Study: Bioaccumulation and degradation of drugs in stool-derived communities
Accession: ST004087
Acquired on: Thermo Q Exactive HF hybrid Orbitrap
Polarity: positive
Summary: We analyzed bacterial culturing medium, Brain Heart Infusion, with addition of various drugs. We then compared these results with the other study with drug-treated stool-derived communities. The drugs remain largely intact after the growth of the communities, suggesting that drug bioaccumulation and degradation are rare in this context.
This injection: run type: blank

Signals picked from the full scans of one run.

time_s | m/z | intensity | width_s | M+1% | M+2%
189 | 196.155 | 5.3e4 | 4 | - | -
189 | 215.118 | 4.5e4 | 3 | - | -
189 | 152.128 | 4.2e4 | 3 | - | -
189 | 255.939 | 4.2e4 | 3 | - | -
189 | 475.265 | 9.3e4 | 3 | - | -
189 | 213.160 | 6.2e4 | 10 | - | -
189 | 119.085 | 4.1e4 | 8 | - | -
189 | 282.910 | 4.0e4 | 4 | - | -
189 | 199.988 | 3.9e4 | 2 | - | -
189 | 169.086 | 3.0e4 | 3 | - | -
190 | 260.805 | 4.2e5 | 4 | 50 | -
190 | 236.907 | 5.6e4 | 17 | - | -
190 | 134.060 | 4.7e4 | 6 | - | -
190 | 165.091 | 3.8e4 | 4 | - | -
190 | 361.842 | 3.4e4 | 4 | - | -
190 | 214.080 | 3.2e5 | 7 | - | -
190 | 355.876 | 1.3e5 | 8 | - | -
190 | 305.899 | 1.2e5 | 14 | - | -
190 | 417.664 | 1.2e5 | 4 | 69 | -
190 | 132.074 | 6.9e4 | 10 | - | -
190 | 453.183 | 4.8e4 | 2 | - | -
190 | 359.819 | 4.4e4 | 3 | - | -
190 | 111.081 | 4.2e4 | 3 | - | -
190 | 157.097 | 4.0e4 | 4 | - | -
190 | 80.131 | 3.0e4 | 2 | - | -
190 | 113.964 | 5.4e5 | 35 | - | -
190 | 139.963 | 1.2e5 | 31 | - | -
190 | 211.941 | 7.2e4 | 31 | - | -
190 | 712.894 | 5.3e4 | 3 | - | -
190 | 221.138 | 4.9e4 | 3 | - | -
190 | 177.055 | 4.7e4 | 10 | - | -
190 | 327.881 | 4.6e4 | 4 | - | -
190 | 190.123 | 4.2e4 | 5 | - | -
190 | 276.897 | 4.0e4 | 3 | - | -
190 | 186.956 | 4.0e4 | 3 | - | -
191 | 168.920 | 6.3e4 | 15 | - | -
191 | 151.087 | 5.6e4 | 2 | - | -
191 | 138.055 | 4.5e4 | 6 | - | -
191 | 98.097 | 3.5e4 | 4 | - | -
191 | 314.850 | 9.1e4 | 11 | - | -
191 | 145.122 | 4.9e4 | 9 | - | -
191 | 253.180 | 4.7e4 | 3 | - | -
191 | 196.185 | 4.2e4 | 5 | - | -
191 | 171.076 | 4.1e4 | 4 | - | -
191 | 147.162 | 3.6e4 | 6 | - | -
192 | 220.891 | 7.7e4 | 8 | - | -
192 | 366.913 | 6.3e4 | 10 | - | -
192 | 219.174 | 5.8e4 | 15 | - | -
192 | 335.126 | 5.4e4 | 4 | - | -
192 | 97.065 | 4.9e4 | 4 | - | -
192 | 213.077 | 4.4e4 | 6 | - | -
192 | 486.308 | 3.7e4 | 5 | - | -
192 | 181.122 | 3.4e4 | 2 | - | -
192 | 299.913 | 5.2e4 | 9 | - | -
193 | 183.113 | 4.8e4 | 4 | - | -
193 | 104.053 | 3.3e4 | 5 | - | -
193 | 196.180 | 1.2e5 | 6 | - | -
193 | 131.974 | 6.8e4 | 16 | - | -
193 | 165.102 | 5.7e4 | 9 | - | -
193 | 254.223 | 4.8e4 | 4 | - | -
193 | 231.109 | 3.8e4 | 4 | - | -
193 | 89.060 | 4.9e5 | 50 | - | -
193 | 233.079 | 5.6e4 | 9 | - | -
193 | 112.051 | 4.5e4 | 5 | - | -
193 | 151.062 | 4.3e4 | 6 | - | -
194 | 214.035 | 1.6e5 | 4 | - | -
194 | 218.984 | 9.1e4 | 14 | - | -
194 | 87.064 | 6.3e4 | 24 | - | -
194 | 152.071 | 3.7e4 | 5 | - | -
194 | 61.040 | 7.2e5 | 22 | - | -
194 | 84.960 | 3.8e5 | 13 | - | -
194 | 214.105 | 2.0e5 | 7 | - | -
194 | 105.070 | 1.5e5 | 30 | - | -
194 | 132.096 | 1.2e5 | 8 | - | -
194 | 132.130 | 7.8e4 | 13 | - | -
194 | 142.961 | 6.4e4 | 25 | - | -
194 | 323.888 | 6.4e4 | 12 | - | -
194 | 272.008 | 5.7e4 | 11 | - | -
194 | 123.092 | 5.3e4 | 8 | - | -
194 | 253.180 | 4.3e4 | 2 | - | -
194 | 210.170 | 4.3e4 | 5 | - | -
195 | 203.223 | 6.2e5 | 7 | 13 | -
195 | 80.131 | 5.1e4 | 6 | - | -
195 | 167.107 | 4.5e4 | 13 | - | -
195 | 137.107 | 4.5e4 | 11 | - | -
195 | 132.092 | 4.1e4 | 6 | - | -
195 | 155.163 | 3.8e4 | 3 | - | -
195 | 268.104 | 3.5e4 | 4 | - | -
195 | 185.023 | 1.5e5 | 13 | - | -
195 | 298.877 | 1.2e5 | 10 | - | -
195 | 214.066 | 1.1e5 | 2 | - | -
195 | 417.847 | 6.7e4 | 8 | - | -
195 | 197.167 | 6.2e4 | 20 | - | -
195 | 168.016 | 5.9e4 | 15 | - | -
195 | 72.082 | 5.8e4 | 5 | - | -
195 | 221.153 | 4.5e4 | 6 | - | -
195 | 462.147 | 4.3e4 | 7 | - | -
196 | 271.917 | 2.7e5 | 14 | - | -
196 | 196.161 | 8.9e4 | 8 | - | -
196 | 96.053 | 5.0e4 | 24 | - | -
196 | 230.890 | 4.7e4 | 8 | - | -
196 | 208.039 | 3.7e4 | 4 | - | -
196 | 312.943 | 1.5e5 | 10 | - | -
196 | 132.109 | 1.0e5 | 4 | - | -
196 | 118.091 | 5.7e4 | 7 | - | -
196 | 255.944 | 5.5e4 | 8 | - | -
196 | 110.072 | 5.3e4 | 10 | - | -
196 | 138.055 | 4.5e4 | 5 | - | -
196 | 236.113 | 4.5e4 | 10 | - | -
196 | 153.066 | 4.2e4 | 6 | - | -
196 | 235.119 | 3.9e4 | 6 | - | -
196 | 140.071 | 3.8e4 | 2 | - | -
196 | 169.086 | 3.7e4 | 4 | - | -
196 | 109.076 | 1.7e5 | 23 | - | -
196 | 196.159 | 1.2e5 | 8 | - | -
196 | 289.927 | 9.8e4 | 8 | - | -
196 | 193.974 | 8.2e4 | 9 | - | -
196 | 196.119 | 7.2e4 | 3 | - | -
196 | 140.107 | 5.0e4 | 14 | - | -
196 | 165.137 | 4.8e4 | 15 | - | -
196 | 316.888 | 3.6e4 | 4 | - | -
196 | 124.059 | 3.3e4 | 7 | - | -
196 | 107.049 | 3.3e4 | 4 | - | -
197 | 102.055 | 6.0e5 | 19 | - | -
197 | 214.031 | 2.4e5 | 3 | 12 | -
197 | 214.113 | 9.5e4 | 5 | - | -
197 | 155.107 | 6.2e4 | 21 | - | -
197 | 69.045 | 5.9e4 | 21 | - | -
197 | 177.958 | 5.9e4 | 9 | - | -
197 | 228.105 | 5.0e4 | 12 | - | -
197 | 111.969 | 4.6e4 | 9 | - | -
197 | 202.144 | 4.0e4 | 3 | - | -
197 | 252.181 | 4.0e4 | 8 | - | -
197 | 214.101 | 3.8e5 | 26 | - | -
197 | 143.997 | 3.6e5 | 14 | - | -
197 | 171.138 | 5.2e4 | 23 | - | -
197 | 112.051 | 4.8e4 | 11 | - | -
197 | 149.117 | 4.5e4 | 4 | - | -
197 | 219.157 | 4.2e4 | 8 | - | -
197 | 97.992 | 3.6e4 | 2 | - | -
198 | 152.947 | 1.1e5 | 12 | - | -
198 | 220.935 | 1.0e5 | 7 | - | -
198 | 184.003 | 7.1e4 | 9 | - | -
198 | 298.969 | 4.7e4 | 4 | - | -
198 | 122.060 | 3.5e4 | 7 | - | -
198 | 86.060 | 7.7e5 | 26 | - | -
198 | 336.923 | 5.4e4 | 9 | - | -
198 | 107.061 | 4.0e4 | 8 | - | -
198 | 339.904 | 8.8e4 | 17 | - | -
198 | 181.134 | 6.2e4 | 26 | - | -
198 | 536.165 | 5.8e4 | 11 | - | -
198 | 127.039 | 4.1e4 | 18 | - | -
198 | 212.165 | 3.6e4 | 5 | - | -
198 | 99.531 | 3.4e4 | 4 | - | -
198 | 141.139 | 3.0e4 | 3 | - | -
199 | 91.055 | 1.8e5 | 16 | - | -
199 | 158.961 | 1.0e5 | 17 | - | -
199 | 366.865 | 5.9e4 | 13 | - | -
199 | 196.184 | 5.4e4 | 5 | - | -
199 | 335.126 | 4.7e4 | 6 | - | -
199 | 199.988 | 4.5e4 | 5 | - | -
199 | 294.227 | 4.0e4 | 2 | - | -
199 | 178.035 | 3.6e4 | 7 | - | -
199 | 291.951 | 3.6e4 | 6 | - | -
199 | 214.034 | 2.5e5 | 13 | - | -
199 | 284.484 | 8.6e4 | 8 | - | -
199 | 132.074 | 7.5e4 | 5 | - | -
199 | 153.091 | 4.5e4 | 13 | - | -
199 | 273.955 | 4.0e4 | 4 | - | -
199 | 309.227 | 3.8e4 | 4 | - | -
199 | 195.968 | 3.7e4 | 6 | - | -
199 | 61.011 | 3.4e4 | 4 | - | -
200 | 95.050 | 6.5e5 | 27 | - | -
200 | 77.040 | 2.7e5 | 22 | 10 | -
200 | 214.109 | 1.8e5 | 15 | - | -
200 | 135.081 | 5.6e4 | 12 | - | -
200 | 119.086 | 5.3e4 | 11 | - | -
200 | 259.148 | 5.2e4 | 5 | - | -
200 | 310.222 | 4.8e4 | 12 | - | -
200 | 104.923 | 2.8e4 | 5 | - | -
200 | 214.080 | 4.1e5 | 10 | - | -
200 | 214.102 | 3.7e5 | 19 | - | -
200 | 132.107 | 1.1e5 | 12 | - | -
200 | 95.061 | 1.1e5 | 8 | - | -
200 | 124.097 | 6.6e4 | 12 | - | -
200 | 138.055 | 5.9e4 | 13 | - | -
200 | 208.191 | 4.9e4 | 4 | - | -
200 | 125.096 | 4.2e4 | 9 | - | -
201 | 89.060 | 5.2e5 | 10 | - | -
201 | 214.070 | 1.7e5 | 11 | - | -
201 | 214.144 | 1.5e5 | 4 | - | -
201 | 236.072 | 1.1e5 | 18 | - | -
201 | 214.115 | 8.6e4 | 5 | - | -
201 | 229.155 | 5.4e4 | 22 | - | -
201 | 103.059 | 5.1e4 | 7 | - | -
201 | 213.160 | 4.8e4 | 4 | - | -
201 | 209.154 | 4.6e4 | 3 | - | -
201 | 232.114 | 4.2e4 | 9 | - | -
201 | 126.092 | 3.8e4 | 6 | - | -
201 | 151.112 | 3.6e4 | 5 | - | -
